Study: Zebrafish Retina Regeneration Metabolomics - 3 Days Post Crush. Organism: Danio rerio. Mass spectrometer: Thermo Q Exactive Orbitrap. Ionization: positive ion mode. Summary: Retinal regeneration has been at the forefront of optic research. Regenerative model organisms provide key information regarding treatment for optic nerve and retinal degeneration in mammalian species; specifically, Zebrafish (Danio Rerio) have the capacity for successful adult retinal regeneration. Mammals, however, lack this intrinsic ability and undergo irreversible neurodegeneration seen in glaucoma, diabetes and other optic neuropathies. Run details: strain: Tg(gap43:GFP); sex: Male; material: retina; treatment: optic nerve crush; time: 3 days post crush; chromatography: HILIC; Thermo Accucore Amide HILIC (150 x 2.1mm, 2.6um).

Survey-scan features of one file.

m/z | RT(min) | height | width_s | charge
111.092 | 4.86 | 3.4e5 | 30 | -
162.076 | 4.86 | 2.7e5 | 40 | -
125.986 | 4.86 | 2.1e5 | 8 | -
201.160 | 4.86 | 1.8e5 | 7 | -
151.084 | 4.86 | 1.6e5 | 5 | -
135.003 | 4.86 | 1.5e5 | 5 | -
549.166 | 4.88 | 4.0e5 | 5 | -
328.063 | 4.88 | 2.0e5 | 4 | -
281.098 | 4.88 | 1.9e5 | 5 | -
259.186 | 4.90 | 2.4e6 | 5 | 1
164.128 | 4.90 | 8.0e5 | 9 | 1
288.180 | 4.90 | 1.9e5 | 9 | -
611.154 | 4.90 | 1.8e5 | 4 | -
527.184 | 4.91 | 2.2e6 | 5 | 1
182.129 | 4.91 | 9.5e5 | 7 | 1
259.201 | 4.91 | 7.7e5 | 5 | 1
135.030 | 4.91 | 6.1e5 | 4 | -
295.165 | 4.91 | 5.5e5 | 7 | 1
412.194 | 4.91 | 3.5e5 | 4 | -
176.074 | 4.91 | 3.2e5 | 6 | -
72.081 | 4.91 | 2.8e5 | 34 | -
302.136 | 4.91 | 2.8e5 | 4 | -
177.055 | 4.91 | 1.7e5 | 32 | -
187.108 | 4.91 | 1.6e5 | 6 | -
285.096 | 4.93 | 2.2e6 | 8 | 1
153.054 | 4.93 | 2.1e6 | 8 | 1
152.053 | 4.93 | 1.1e6 | 5 | -
342.152 | 4.93 | 8.4e5 | 6 | 1
328.136 | 4.93 | 5.4e5 | 7 | -
71.024 | 4.93 | 2.2e5 | 9 | -
152.052 | 4.93 | 2.1e5 | 5 | -
110.035 | 4.93 | 1.9e5 | 7 | -
174.124 | 4.95 | 2.9e6 | 9 | 1
433.248 | 4.95 | 5.0e5 | 5 | -
100.112 | 4.95 | 4.9e5 | 45 | -
145.170 | 4.95 | 4.6e5 | 54 | -
246.108 | 4.95 | 4.3e5 | 8 | -
277.112 | 4.95 | 3.5e5 | 6 | 1
474.256 | 4.95 | 3.3e5 | 6 | 1
284.090 | 4.97 | 6.5e5 | 12 | -
